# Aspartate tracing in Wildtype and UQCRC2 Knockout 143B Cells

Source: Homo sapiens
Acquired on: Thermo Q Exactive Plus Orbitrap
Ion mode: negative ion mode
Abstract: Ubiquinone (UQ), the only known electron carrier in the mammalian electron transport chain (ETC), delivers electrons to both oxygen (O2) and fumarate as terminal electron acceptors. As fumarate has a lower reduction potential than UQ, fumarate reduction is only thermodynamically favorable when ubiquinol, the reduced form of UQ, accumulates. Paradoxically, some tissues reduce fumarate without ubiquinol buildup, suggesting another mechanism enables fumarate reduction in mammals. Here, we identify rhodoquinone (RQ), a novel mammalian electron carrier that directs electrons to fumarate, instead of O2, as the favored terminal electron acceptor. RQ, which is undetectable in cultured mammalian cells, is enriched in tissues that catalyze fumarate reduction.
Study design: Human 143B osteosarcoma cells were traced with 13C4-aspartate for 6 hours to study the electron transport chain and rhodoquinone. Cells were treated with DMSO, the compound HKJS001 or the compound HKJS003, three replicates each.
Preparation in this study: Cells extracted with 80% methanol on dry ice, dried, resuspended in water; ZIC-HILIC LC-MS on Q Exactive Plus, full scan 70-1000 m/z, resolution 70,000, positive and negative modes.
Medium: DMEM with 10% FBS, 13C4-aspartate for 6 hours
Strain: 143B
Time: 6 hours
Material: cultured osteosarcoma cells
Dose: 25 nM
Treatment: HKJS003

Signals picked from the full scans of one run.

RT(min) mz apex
8.03 276.057 3.1e4
8.05 107.035 2.2e5
8.05 83.024 1.1e5
8.05 92.024 6.4e4
8.05 122.034 6.3e4
8.05 118.040 4.5e4
8.05 174.860 4.2e4
8.05 153.867 2.5e4
8.08 245.923 1.8e5
8.08 211.083 1.5e5
8.08 680.243 5.4e4
8.08 352.027 4.0e4
8.08 307.060 3.8e4
8.08 247.060 3.7e4
8.08 242.103 2.9e4
8.08 228.063 2.5e4
8.08 294.178 2.7e4
8.08 458.225 2.7e4
8.10 119.034 6.5e4
8.10 137.034 4.7e4
8.10 213.970 4.6e4
8.10 108.900 4.0e4
8.10 110.071 3.3e4
8.10 217.082 2.8e4
8.10 170.828 2.5e4
8.13 98.965 2.4e5
8.13 94.924 2.3e5
8.13 248.054 1.6e5
8.13 919.205 9.3e4
8.13 211.973 7.0e4
8.13 105.018 5.7e4
8.13 350.030 5.4e4
8.13 132.945 3.4e4
8.13 161.841 3.2e4
8.13 211.000 3.1e4
8.13 110.925 2.9e4
8.13 200.805 2.7e4
8.13 200.173 2.5e4
8.13 425.146 6.5e4
8.13 282.033 3.2e4
8.15 319.006 1.7e5
8.15 168.831 1.7e5
8.15 283.029 1.5e5
8.15 172.957 1.4e5
8.15 167.833 1.4e5
8.15 198.953 8.5e4
8.15 154.946 8.4e4
8.15 130.888 8.0e4
8.15 128.891 6.8e4
8.15 93.044 5.7e4
8.15 209.933 5.4e4
8.15 217.018 4.9e4
8.15 288.908 4.4e4
8.15 197.054 4.0e4
8.15 166.038 3.7e4
8.15 299.024 3.3e4
8.15 159.844 3.3e4
8.15 177.039 3.3e4
8.15 134.046 3.0e4
8.15 233.923 2.8e4
8.15 268.901 2.4e4
8.16 232.924 1.5e5
8.16 286.911 7.8e4
8.16 330.919 2.4e4
8.16 375.188 2.4e4
8.17 210.931 1.9e5
8.17 245.043 1.5e5
8.17 177.859 6.0e4
8.17 258.920 5.6e4
8.17 312.908 3.5e4
8.18 282.065 1.2e5
8.18 321.003 6.3e4
8.20 187.071 1.7e5
8.20 196.053 1.5e5
8.20 418.111 6.6e4
8.20 245.958 5.9e4
8.20 722.058 5.2e4
8.20 247.040 5.1e4
8.20 226.001 4.8e4
8.20 318.009 4.8e4
8.20 479.116 3.9e4
8.20 247.954 3.9e4
8.20 275.929 3.7e4
8.20 110.898 2.6e4
8.20 420.108 2.5e4
8.20 320.007 2.4e4
8.20 215.011 2.4e4
8.20 238.984 5.6e4
8.22 260.980 1.7e5
8.22 135.893 1.5e5
8.22 258.982 1.4e5
8.22 170.832 1.0e5
8.22 361.007 9.4e4
8.22 139.006 9.0e4
8.22 793.171 6.8e4
8.22 168.835 6.0e4
8.22 240.981 5.9e4
8.22 99.924 5.6e4
8.22 272.935 4.5e4
8.22 172.829 4.4e4
8.22 218.077 3.6e4
8.22 318.041 3.2e4
8.22 180.087 3.1e4
8.22 246.956 3.0e4
8.22 99.007 2.9e4
8.22 156.865 2.9e4
8.22 274.931 2.6e4
8.22 309.174 2.5e4
8.22 379.130 2.3e4
8.23 231.098 1.5e5
8.23 316.114 3.0e4
8.23 360.010 3.0e4
8.23 391.024 2.9e4
8.23 274.086 2.7e4
8.23 404.013 2.4e4
8.25 720.060 1.4e5
8.25 164.835 1.1e5
8.25 318.076 7.7e4
8.25 273.932 4.9e4
8.25 185.980 3.2e4
8.25 170.081 3.1e4
8.25 393.022 3.1e4
8.25 135.029 3.1e4
8.25 133.013 2.6e4
8.25 295.007 2.6e4
8.25 73.568 2.4e4
8.25 598.013 2.9e4
8.25 424.033 2.5e4
8.27 191.019 1.6e5
8.27 136.862 1.1e5
8.27 245.077 1.0e5
8.27 173.044 6.4e4
8.27 137.890 4.8e4
8.27 246.020 4.8e4
8.27 333.059 4.4e4
8.27 82.953 3.6e4
8.27 760.078 3.5e4
8.27 873.190 3.3e4
8.27 314.112 2.8e4
8.27 293.010 5.4e4
8.27 662.603 3.2e4
8.27 387.019 2.9e4
8.29 349.077 2.1e5
8.29 181.028 1.6e5
8.29 202.082 9.9e4
8.29 132.899 8.7e4
8.29 517.127 7.1e4
8.29 319.026 5.9e4
8.29 368.108 5.8e4
8.29 309.109 5.5e4
8.29 219.931 4.7e4
8.29 74.989 4.7e4
8.29 153.867 4.4e4
8.29 367.081 3.8e4
8.29 220.929 3.5e4
8.29 236.957 3.4e4
8.29 403.102 2.5e4
8.29 407.123 2.3e4
8.30 383.027 1.7e5
8.30 384.024 9.2e4
8.32 145.070 1.3e5
8.32 385.023 1.3e5
8.32 181.037 1.0e5
8.32 808.171 6.7e4
8.32 183.034 5.4e4
8.32 551.078 4.3e4
8.32 110.043 3.8e4
8.32 313.100 2.8e4
8.32 221.927 2.7e4
8.34 457.167 1.8e5
8.34 366.108 1.1e5
8.34 333.111 8.0e4
8.34 265.020 6.7e4
8.34 326.128 5.7e4
8.34 218.993 5.3e4
8.34 830.152 4.4e4
8.34 243.038 4.2e4
8.34 357.152 3.0e4
8.34 411.077 2.6e4
8.35 402.164 2.6e4
8.37 123.901 1.4e5
8.37 83.024 1.2e5
8.37 163.061 9.5e4
8.37 141.979 8.6e4
8.37 257.077 8.0e4
8.37 107.024 7.2e4
8.37 219.070 6.7e4
8.37 371.071 6.7e4
8.37 627.220 6.4e4
8.37 99.055 5.7e4
8.37 97.039 5.7e4
8.37 159.127 4.7e4
8.37 110.023 4.7e4
8.37 168.102 4.1e4
8.37 170.117 3.8e4
8.37 164.115 3.6e4
8.37 330.024 3.5e4
8.37 241.011 3.3e4
8.37 809.098 2.5e4
8.37 385.146 2.3e4
8.37 329.086 1.2e5
8.37 481.163 8.3e4
8.37 661.170 3.2e4
8.37 349.046 2.6e4
8.39 167.042 2.4e5
8.39 98.023 2.2e5
8.39 356.149 1.9e5
8.39 84.044 1.5e5
8.39 291.131 1.4e5
8.39 458.125 9.9e4
8.39 275.088 9.6e4
8.39 607.227 7.1e4
8.39 787.116 6.1e4
8.39 100.932 6.0e4
8.39 128.047 6.0e4
8.39 276.063 5.9e4
8.39 356.050 4.3e4
8.39 88.002 4.0e4
8.39 432.128 4.0e4
8.39 255.245 3.8e4
8.39 437.116 3.7e4
8.39 150.000 3.7e4
8.39 72.992 3.1e4
8.39 221.117 3.0e4
8.39 497.137 3.0e4
8.39 382.047 2.7e4
8.39 434.135 2.6e4
8.39 294.054 2.6e4
8.39 507.149 3.6e4
8.39 640.116 2.8e4
8.39 457.129 2.6e4
8.41 82.028 1.3e5
8.41 123.999 1.3e5
8.41 145.119 1.2e5
8.41 145.077 1.0e5
8.41 131.033 9.8e4
8.41 347.050 6.2e4
8.41 151.075 3.5e4
8.41 183.017 3.2e4
8.41 142.037 3.1e4
8.41 211.133 3.1e4
8.41 422.120 2.5e4
8.42 472.065 9.7e4
8.42 606.166 4.5e4
8.42 243.966 2.7e4
8.44 124.001 1.8e5
8.44 436.112 1.6e5
8.44 116.927 1.3e5
8.44 181.965 1.1e5
8.44 165.018 1.1e5
8.44 145.042 8.4e4
8.44 108.011 7.9e4
8.44 123.961 7.1e4
8.44 383.099 6.9e4
8.44 270.076 6.5e4
8.44 125.899 6.1e4
8.44 136.039 4.6e4
8.44 182.985 4.2e4
8.44 183.962 4.2e4
8.44 418.061 3.3e4
8.44 350.017 3.2e4
8.44 141.018 2.9e4
8.44 336.096 2.7e4
8.44 585.110 2.5e4
8.44 377.085 2.0e5
8.44 438.114 1.8e5
8.44 451.010 8.0e4
8.44 460.109 5.4e4
8.44 328.022 2.4e4
8.46 125.003 1.1e5
8.46 188.046 8.1e4
8.46 81.952 6.5e4
8.46 308.032 6.2e4
8.46 168.014 5.2e4
8.46 249.055 4.6e4
8.46 115.919 4.5e4
8.46 181.086 4.4e4
8.46 141.054 4.0e4
8.46 130.039 3.9e4
8.46 303.102 2.9e4
8.47 482.091 3.3e4
8.48 335.095 2.1e5
8.48 417.060 1.2e5
8.48 286.977 1.1e5
8.48 235.075 9.4e4
8.48 106.979 9.3e4
8.48 145.117 8.1e4
8.48 429.955 7.9e4
8.48 145.074 6.0e4
8.48 439.054 5.0e4
8.48 187.133 4.8e4
8.48 127.039 4.7e4
8.48 453.006 4.5e4
8.48 97.064 3.6e4
8.48 187.060 3.6e4
8.48 109.028 3.4e4
8.48 419.057 3.3e4
8.48 564.056 2.7e4
8.48 255.160 2.5e4
8.48 321.130 2.5e4
8.49 302.099 2.4e5
8.49 396.005 1.7e5
8.49 576.952 4.9e4
8.49 543.001 4.1e4
8.49 255.246 3.8e4
8.49 335.052 3.2e4
8.49 396.018 2.6e4
8.51 74.023 1.3e5
8.51 418.000 7.2e4
8.51 521.033 7.1e4
8.51 624.065 5.1e4
8.51 194.905 4.9e4
8.51 359.168 3.6e4
8.51 430.954 3.1e4
8.51 297.279 2.3e4
8.51 499.051 1.3e5
8.51 313.071 8.3e4
8.51 431.951 4.4e4
8.51 404.104 2.7e4
8.51 646.047 2.4e4
8.53 342.111 6.8e4
8.53 100.075 6.4e4
8.53 487.010 4.5e4
8.53 167.106 4.3e4
8.53 99.007 4.2e4
8.53 193.072 3.6e4
8.53 133.065 3.4e4
8.53 530.172 3.3e4
8.53 74.992 3.3e4
8.53 108.020 2.8e4
8.53 237.133 2.8e4
8.53 225.098 2.4e4
8.54 287.981 4.7e4
8.54 612.025 2.8e4
8.56 124.011 1.2e5
8.56 124.002 1.1e5
8.56 453.059 6.5e4
8.56 189.052 6.4e4
8.56 116.034 5.4e4
8.56 113.034 4.2e4
8.56 147.029 3.7e4
8.56 103.997 3.1e4
8.56 556.105 3.0e4
8.56 123.080 3.0e4
8.56 117.074 2.8e4
8.56 453.073 1.6e5
8.56 434.101 1.1e5
8.56 265.086 9.2e4
8.56 578.089 8.1e4
8.56 682.117 2.7e4
8.56 475.054 2.6e4
8.56 469.047 2.5e4
8.58 243.062 1.1e5
8.58 124.014 6.4e4
8.58 126.055 5.7e4
8.58 406.001 3.8e4
8.58 137.096 3.5e4
8.58 255.245 3.5e4
8.58 90.026 2.5e4
8.58 328.058 1.9e5
8.58 635.142 3.8e4
8.60 306.021 2.4e4
8.60 139.039 2.4e4
8.61 255.245 3.8e4
8.63 144.073 3.9e4
8.63 127.014 3.9e4
8.63 84.008 3.6e4
8.63 211.133 3.2e4
8.63 126.018 3.0e4
8.63 111.080 2.7e4
8.63 204.050 2.6e4
8.63 614.157 2.3e5
8.63 632.267 3.2e4
8.65 306.047 5.2e4
8.65 137.034 4.6e4
8.65 151.075 4.6e4
8.65 153.066 3.6e4
8.65 186.157 2.7e4
8.65 239.059 2.7e4
8.65 198.113 2.6e4
8.65 157.058 2.6e4
8.66 289.069 4.6e4
8.66 328.046 2.5e4
8.68 120.055 7.1e4
8.68 127.111 4.8e4
8.68 215.128 4.6e4
8.68 200.055 4.2e4
8.68 184.097 2.6e4
8.68 329.061 2.4e4
8.68 613.160 9.5e4
8.68 363.991 4.2e4
8.68 345.087 3.4e4
8.70 125.899 1.3e5
8.70 76.519 1.1e5
8.70 228.098 1.1e5
8.70 796.227 1.0e5
8.70 160.006 9.3e4
8.70 177.033 7.4e4
8.70 146.060 7.2e4
8.70 179.045 7.0e4
